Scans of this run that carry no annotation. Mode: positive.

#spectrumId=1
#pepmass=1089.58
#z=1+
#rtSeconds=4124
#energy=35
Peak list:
[687.3616:42],
[776.5302:69],
[784.5671:100]

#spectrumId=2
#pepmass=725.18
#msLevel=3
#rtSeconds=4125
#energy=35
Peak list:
[427.2832:19],
[443.1822:12],
[510.3215:14],
[556.0723:7],
[563.1751:11],
[581.3971:100]

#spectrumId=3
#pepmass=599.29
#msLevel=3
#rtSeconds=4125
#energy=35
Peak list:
[189.1046:6],
[215.1678:7],
[217.1963:8],
[227.2853:6],
[231.0712:7],
[247.0026:8],
[267.2649:5],
[287.4652:4],
[309.1837:4],
[327.2502:5],
[329.3341:4],
[351.1125:13],
[365.2204:11],
[379.1705:6],
[383.3616:4],
[405.3087:28],
[407.4822:5],
[421.4644:5],
[423.4478:79],
[441.3839:58],
[487.3940:5],
[581.4938:100]

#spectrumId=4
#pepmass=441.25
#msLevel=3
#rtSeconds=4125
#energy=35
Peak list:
[159.1303:4],
[177.2311:4],
[203.1130:4],
[215.0612:4],
[227.0250:4],
[231.2957:5],
[247.1380:6],
[257.1266:7],
[269.2434:6],
[299.1118:4],
[301.3857:5],
[383.2409:7],
[405.5105:12],
[423.4047:100]

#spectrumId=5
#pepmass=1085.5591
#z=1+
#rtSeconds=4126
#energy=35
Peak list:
[405.3580:14],
[423.3379:46],
[441.4265:6],
[500.8195:3],
[549.1111:6],
[567.0066:56],
[567.9912:3],
[581.3879:49],
[585.1698:5],
[599.3292:10],
[616.9011:11],
[724.5339:5],
[725.1997:100],
[742.3247:8],
[742.9904:26],
[761.0408:9],
[838.7167:3],
[909.1334:4],
[923.0807:48]

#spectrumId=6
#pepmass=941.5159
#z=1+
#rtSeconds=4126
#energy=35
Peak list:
[327.3966:100],
[388.4475:34],
[403.4536:17],
[540.9451:41],
[597.4044:97],
[613.2623:52],
[615.1176:55],
[763.0157:30],
[765.4726:87],
[795.3946:73],
[891.5538:45],
[911.4415:39]

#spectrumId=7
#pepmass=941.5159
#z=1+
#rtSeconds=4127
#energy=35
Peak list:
[314.1629:65],
[386.6670:68],
[422.5126:57],
[616.5621:78],
[693.2990:50],
[796.6645:51],
[880.5405:32],
[923.8550:100]

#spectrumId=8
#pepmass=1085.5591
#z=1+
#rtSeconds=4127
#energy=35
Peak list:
[956.1256:26],
[1075.6489:100]

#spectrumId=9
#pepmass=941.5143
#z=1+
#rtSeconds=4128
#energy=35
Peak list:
[349.0323:28],
[691.4146:41],
[704.2056:100],
[941.5183:42]

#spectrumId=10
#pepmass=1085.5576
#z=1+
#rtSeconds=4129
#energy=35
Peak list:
[460.7635:42],
[749.4156:31],
[896.6754:39],
[1037.8110:100]

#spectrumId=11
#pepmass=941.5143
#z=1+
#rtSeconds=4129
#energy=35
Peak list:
[414.1541:16],
[797.0283:36],
[807.4188:100],
[825.8314:25],
[925.2680:90]

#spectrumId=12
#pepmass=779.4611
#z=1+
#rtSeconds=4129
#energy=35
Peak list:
[405.2918:100],
[422.9102:45],
[581.6302:32],
[751.8024:92]

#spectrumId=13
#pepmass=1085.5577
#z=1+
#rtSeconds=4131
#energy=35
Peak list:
[630.9949:100],
[903.9087:69],
[917.7201:89]

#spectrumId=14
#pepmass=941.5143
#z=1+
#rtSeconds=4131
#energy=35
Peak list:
[422.3453:21],
[599.2601:29],
[642.4621:100],
[765.0022:30],
[781.2484:25],
[881.4819:31],
[924.7561:21]

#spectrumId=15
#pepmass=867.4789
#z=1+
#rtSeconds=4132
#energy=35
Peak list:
[523.0264:100],
[687.1389:86],
[849.0809:74]

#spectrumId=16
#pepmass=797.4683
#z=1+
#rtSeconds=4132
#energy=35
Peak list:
[405.4877:6],
[423.3586:33],
[441.2532:54],
[581.5178:17],
[599.2892:100],
[617.0954:19],
[634.8920:3]

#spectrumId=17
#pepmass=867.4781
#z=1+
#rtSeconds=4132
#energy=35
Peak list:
[405.8279:14],
[423.3886:66],
[493.5612:3],
[511.1793:6],
[528.9284:13],
[581.2776:100],
[599.0323:11],
[669.5191:8],
[686.8537:8],
[704.1635:3],
[705.4317:13],
[772.6531:9],
[816.7086:5]

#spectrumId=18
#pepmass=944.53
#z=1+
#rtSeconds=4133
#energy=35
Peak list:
[635.3556:29],
[783.0919:100],
[798.4543:19],
[925.9877:36]

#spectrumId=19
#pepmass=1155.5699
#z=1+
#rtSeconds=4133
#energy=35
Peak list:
[617.4318:60],
[689.4855:52],
[850.2072:100],
[853.3826:61],
[1023.3976:91]

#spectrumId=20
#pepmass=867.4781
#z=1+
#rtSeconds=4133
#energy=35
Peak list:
[296.1299:11],
[339.9675:12],
[385.4261:12],
[386.3526:20],
[405.2982:40],
[406.4650:75],
[423.3586:74],
[424.4839:61],
[493.3657:14],
[508.0571:28],
[512.6918:18],
[581.8561:81],
[582.5970:93],
[600.2941:63],
[652.3825:10],
[670.2351:97],
[687.6225:100],
[743.2060:20]

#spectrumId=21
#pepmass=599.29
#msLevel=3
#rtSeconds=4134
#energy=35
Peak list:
[203.2067:4],
[215.1614:4],
[217.1333:6],
[241.2893:3],
[351.1486:10],
[377.3333:5],
[381.2453:7],
[383.5239:3],
[395.2053:3],
[403.3482:4],
[405.3620:31],
[419.1920:4],
[423.4229:69],
[441.3675:37],
[581.3599:100]

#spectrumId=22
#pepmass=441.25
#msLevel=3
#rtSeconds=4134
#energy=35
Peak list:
[191.0438:3],
[195.1884:4],
[201.0941:3],
[215.4501:4],
[217.1556:6],
[261.1670:8],
[273.5024:3],
[301.4000:7],
[383.2747:8],
[405.4263:15],
[411.4081:8],
[423.4237:100]

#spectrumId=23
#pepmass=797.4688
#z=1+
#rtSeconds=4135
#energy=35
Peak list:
[405.4020:6],
[423.3564:46],
[441.3010:60],
[581.3849:17],
[599.3303:100],
[600.3559:8],
[616.9724:17],
[635.1030:3]

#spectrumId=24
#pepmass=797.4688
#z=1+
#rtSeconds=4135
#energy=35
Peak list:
[233.1078:4],
[406.3635:3],
[423.3586:15],
[424.3737:31],
[425.4051:15],
[442.3395:25],
[443.3894:35],
[565.2594:4],
[581.5676:4],
[582.4734:8],
[583.5146:19],
[599.3331:24],
[600.3824:53],
[601.3996:100],
[616.9435:5],
[617.8175:13],
[618.7531:20],
[619.4597:12]

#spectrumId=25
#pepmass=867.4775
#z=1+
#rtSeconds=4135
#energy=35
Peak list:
[535.7499:100],
[581.6201:93],
[651.5532:31]

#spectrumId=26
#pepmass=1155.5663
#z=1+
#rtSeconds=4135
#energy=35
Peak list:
[532.1921:44],
[980.4510:64],
[1032.8386:45],
[1137.1812:100]

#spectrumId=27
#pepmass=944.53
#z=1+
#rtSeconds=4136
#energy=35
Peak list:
[423.7505:100],
[546.3535:17],
[605.0942:52],
[618.1005:24],
[798.3808:17],
[848.0911:49],
[898.6207:58],
[899.6388:36],
[926.4786:76]

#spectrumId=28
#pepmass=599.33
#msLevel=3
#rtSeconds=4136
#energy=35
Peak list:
[229.3776:4],
[243.2412:4],
[247.2485:4],
[259.1361:3],
[269.3161:3],
[289.2476:4],
[351.3858:7],
[365.2324:4],
[379.3139:7],
[383.2697:4],
[395.5172:4],
[405.3715:13],
[411.2289:6],
[423.4244:44],
[431.5137:5],
[441.5129:40],
[475.6556:3],
[506.4095:4],
[581.3297:100]

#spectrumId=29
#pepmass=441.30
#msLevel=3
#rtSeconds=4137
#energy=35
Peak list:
[145.1987:8],
[163.1887:4],
[175.0148:5],
[177.2471:6],
[207.1862:3],
[227.1889:3],
[241.1041:5],
[247.2166:7],
[255.2206:3],
[275.0621:6],
[287.1193:4],
[301.2586:6],
[329.2975:5],
[383.1809:11],
[405.2810:9],
[411.4627:4],
[423.3369:100]

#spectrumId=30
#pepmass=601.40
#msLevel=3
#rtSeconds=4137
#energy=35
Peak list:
[216.0281:19],
[233.2675:10],
[248.1557:27],
[275.3418:22],
[284.2391:24],
[322.3889:20],
[350.2255:13],
[365.9416:39],
[369.3214:25],
[383.3110:44],
[385.6984:15],
[391.5699:16],
[406.4780:49],
[407.5852:100],
[415.2015:33],
[420.6870:9],
[425.4685:57],
[441.0649:12],
[442.9146:61],
[519.1877:32],
[582.0118:26],
[583.4370:88]

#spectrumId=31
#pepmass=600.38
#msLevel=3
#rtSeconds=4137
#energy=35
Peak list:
[581.5492:17],
[582.3922:100]

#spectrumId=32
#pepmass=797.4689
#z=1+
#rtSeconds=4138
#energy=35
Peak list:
[405.4023:10],
[423.4057:46],
[441.3298:56],
[581.4697:23],
[598.7827:11],
[599.4160:100],
[617.0355:16]

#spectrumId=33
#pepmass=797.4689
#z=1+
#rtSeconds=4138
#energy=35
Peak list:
[405.3833:6],
[423.3904:42],
[441.2716:59],
[581.4703:14],
[599.3170:100],
[616.6470:5],
[617.2647:14]

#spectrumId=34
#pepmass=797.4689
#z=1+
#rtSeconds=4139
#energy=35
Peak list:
[320.9077:4],
[338.2579:6],
[405.4312:7],
[423.4205:15],
[424.3988:34],
[425.4500:28],
[441.2934:19],
[442.3187:45],
[443.2945:52],
[537.5959:4],
[583.3077:27],
[599.4623:43],
[600.3407:36],
[601.3596:100],
[617.3991:7],
[618.2332:4],
[619.2385:28]

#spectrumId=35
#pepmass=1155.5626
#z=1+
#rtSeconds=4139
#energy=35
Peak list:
[850.3179:81],
[855.4468:100]

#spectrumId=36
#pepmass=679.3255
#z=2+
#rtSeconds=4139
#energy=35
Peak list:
[299.3274:25],
[325.8364:45],
[334.8322:25],
[411.7777:31],
[418.9498:28],
[454.2535:32],
[510.5401:23],
[524.4286:32],
[529.3378:31],
[550.1407:60],
[562.7211:69],
[641.1985:32],
[647.0921:60],
[661.3884:100],
[693.4262:46],
[837.1444:60],
[881.8947:43],
[962.4241:20],
[998.2505:58],
[1069.2690:52],
[1071.5571:31],
[1209.8307:35]

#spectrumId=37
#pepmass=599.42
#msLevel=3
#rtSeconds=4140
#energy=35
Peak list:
[191.2456:8],
[203.3631:4],
[217.1128:6],
[227.0812:4],
[261.2438:5],
[311.4407:4],
[333.2365:5],
[339.1038:4],
[351.1938:5],
[363.2957:4],
[365.2456:9],
[377.1976:6],
[379.3939:5],
[381.5903:5],
[393.2826:3],
[405.3199:35],
[411.4302:5],
[419.3478:9],
[423.3390:100],
[435.2215:4],
[441.4539:37],
[581.4896:100]

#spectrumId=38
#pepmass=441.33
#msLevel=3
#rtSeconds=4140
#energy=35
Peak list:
[203.1823:5],
[215.4105:3],
[220.8777:4],
[243.1964:5],
[246.9785:4],
[273.1615:5],
[275.1840:7],
[301.1744:5],
[327.2896:4],
[383.6924:5],
[405.3419:6],
[411.5091:9],
[423.3850:100]

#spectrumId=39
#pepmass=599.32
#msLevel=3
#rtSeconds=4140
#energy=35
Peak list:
[201.0855:8],
[205.1765:6],
[217.1011:10],
[235.1701:5],
[247.0014:12],
[257.1066:11],
[299.3974:7],
[315.0137:8],
[351.1976:21],
[363.2512:13],
[365.3875:17],
[377.0938:8],
[379.3964:13],
[386.1044:6],
[393.5233:8],
[405.4962:31],
[421.2871:10],
[423.4351:95],
[441.2944:95],
[447.6334:13],
[471.7622:7],
[581.5523:100]

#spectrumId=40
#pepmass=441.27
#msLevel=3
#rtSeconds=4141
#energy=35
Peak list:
[203.1779:5],
[215.2443:3],
[243.1567:4],
[247.5178:3],
[268.8661:3],
[381.3819:6],
[393.7544:3],
[405.4045:7],
[411.5290:5],
[423.3448:100]

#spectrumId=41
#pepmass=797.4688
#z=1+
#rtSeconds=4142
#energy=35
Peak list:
[405.3875:7],
[423.3166:41],
[441.2892:54],
[581.4083:19],
[599.2830:100],
[617.1083:12]

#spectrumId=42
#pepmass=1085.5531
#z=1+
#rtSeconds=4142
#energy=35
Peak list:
[572.1133:66],
[725.4425:100],
[811.3872:55],
[874.7555:31],
[1049.2540:88]

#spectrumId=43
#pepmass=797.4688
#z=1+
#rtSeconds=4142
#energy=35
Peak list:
[302.0956:4],
[362.3640:5],
[366.4183:6],
[406.3519:6],
[423.3760:22],
[424.4198:20],
[425.4695:22],
[441.3947:19],
[442.2518:44],
[443.4050:49],
[547.0779:5],
[572.3720:3],
[581.9150:12],
[582.8727:9],
[583.5444:22],
[599.3088:15],
[600.3989:51],
[601.3070:100],
[617.1329:9],
[618.7326:11],
[619.4063:14],
[781.0045:4]

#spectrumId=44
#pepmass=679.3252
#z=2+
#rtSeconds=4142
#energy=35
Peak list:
[280.7569:52],
[289.0503:33],
[375.4484:17],
[376.1249:63],
[419.1777:39],
[482.4024:37],
[511.4754:17],
[520.1050:44],
[562.3752:68],
[608.0803:46],
[614.3490:56],
[617.2919:54],
[660.3555:39],
[661.2260:100],
[664.1065:71],
[730.8005:47],
[918.2552:31],
[922.6428:38],
[962.1677:33],
[979.5847:21],
[1068.9692:76],
[1210.2866:30]

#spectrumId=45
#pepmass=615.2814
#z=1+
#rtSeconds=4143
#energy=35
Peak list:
[583.2016:100]

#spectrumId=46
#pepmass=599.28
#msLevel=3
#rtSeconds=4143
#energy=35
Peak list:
[173.2924:7],
[203.1290:8],
[213.1784:7],
[227.1184:4],
[229.1708:8],
[233.2181:9],
[255.1249:4],
[259.2597:4],
[311.1166:7],
[331.0626:6],
[335.4112:4],
[349.2319:3],
[351.1355:10],
[365.2763:7],
[379.3702:12],
[405.4221:25],
[423.3485:91],
[441.3736:38],
[487.2656:4],
[545.4678:5],
[563.5395:11],
[581.4205:100]

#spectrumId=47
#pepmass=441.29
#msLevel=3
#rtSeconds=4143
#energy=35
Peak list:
[149.1564:4],
[187.1599:5],
[191.2379:3],
[195.0818:5],
[231.2599:4],
[243.2719:3],
[247.0745:3],
[301.4490:5],
[383.0990:4],
[405.3013:17],
[411.2929:7],
[423.4013:100]

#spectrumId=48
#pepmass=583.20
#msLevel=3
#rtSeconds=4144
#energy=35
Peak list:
[269.1319:12],
[271.1103:6],
[283.1612:11],
[297.0609:9],
[440.3685:5],
[458.2026:66],
[459.3136:15],
[460.2767:4],
[539.4744:4],
[541.2280:6],
[565.2844:100]

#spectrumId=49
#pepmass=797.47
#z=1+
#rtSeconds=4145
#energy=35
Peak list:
[365.2717:4],
[405.4459:8],
[423.3229:55],
[441.3352:64],
[580.8751:7],
[581.5632:20],
[598.7556:8],
[599.4468:100],
[616.6755:8],
[617.3308:11],
[635.0903:3]

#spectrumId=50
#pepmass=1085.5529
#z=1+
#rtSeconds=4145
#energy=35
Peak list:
[566.4883:100],
[1067.1818:81]

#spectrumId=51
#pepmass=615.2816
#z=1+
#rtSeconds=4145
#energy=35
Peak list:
[582.3444:4],
[583.3020:100]

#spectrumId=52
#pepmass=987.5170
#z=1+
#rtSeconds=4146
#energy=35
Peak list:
[288.8129:23],
[453.4219:31],
[467.5129:29],
[478.5094:35],
[734.2922:23],
[795.1724:33],
[898.5107:100],
[913.2515:57],
[923.8162:51]

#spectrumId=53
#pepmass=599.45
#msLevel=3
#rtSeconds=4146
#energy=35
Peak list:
[173.0623:6],
[201.0485:7],
[217.2350:11],
[233.3106:7],
[241.2655:8],
[245.3316:8],
[257.1398:7],
[261.1519:7],
[269.2300:6],
[311.2513:7],
[333.2684:5],
[363.6309:5],
[379.1047:5],
[393.1855:9],
[405.4756:26],
[410.3099:7],
[419.3470:9],
[423.4324:54],
[425.4882:8],
[441.4376:56],
[445.5831:5],
[581.4764:100]

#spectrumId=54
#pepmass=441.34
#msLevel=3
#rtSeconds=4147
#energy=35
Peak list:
[195.2381:5],
[203.2979:5],
[259.1946:3],
[261.2934:6],
[301.3726:3],
[383.1743:5],
[423.3544:100]

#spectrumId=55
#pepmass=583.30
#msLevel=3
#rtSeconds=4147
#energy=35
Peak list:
[245.2155:3],
[269.2421:12],
[271.1231:9],
[283.1609:8],
[287.2383:3],
[297.0292:10],
[313.3120:4],
[458.1974:69],
[459.2526:13],
[460.3798:3],
[539.4723:6],
[541.3439:7],
[565.3271:100]

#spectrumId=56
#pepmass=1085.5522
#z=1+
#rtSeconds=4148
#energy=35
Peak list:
[345.1855:45],
[420.9354:100],
[523.8347:20],
[713.2024:56],
[754.2825:27],
[909.5819:59],
[926.7736:35]

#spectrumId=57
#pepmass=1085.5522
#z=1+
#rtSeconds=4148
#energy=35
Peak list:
[319.8101:40],
[909.0616:29],
[949.6260:100],
[1011.4290:66]

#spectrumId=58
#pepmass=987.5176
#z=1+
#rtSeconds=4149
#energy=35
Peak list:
[319.7635:23],
[661.0031:17],
[727.9119:90],
[767.3508:23],
[810.5490:27],
[841.2687:74],
[899.6351:54],
[914.7419:100],
[925.3209:76],
[941.4784:63],
[968.4899:50]

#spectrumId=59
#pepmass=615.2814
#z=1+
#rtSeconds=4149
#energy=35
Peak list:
[583.2407:100]

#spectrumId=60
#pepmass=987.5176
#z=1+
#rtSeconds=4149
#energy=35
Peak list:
[829.4647:100]

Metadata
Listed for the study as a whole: food metagenome, blank sample
Acquired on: LTQ-FT (Thermo Fisher Scientific)
Run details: organism: food metagenome; food: Tofu
Data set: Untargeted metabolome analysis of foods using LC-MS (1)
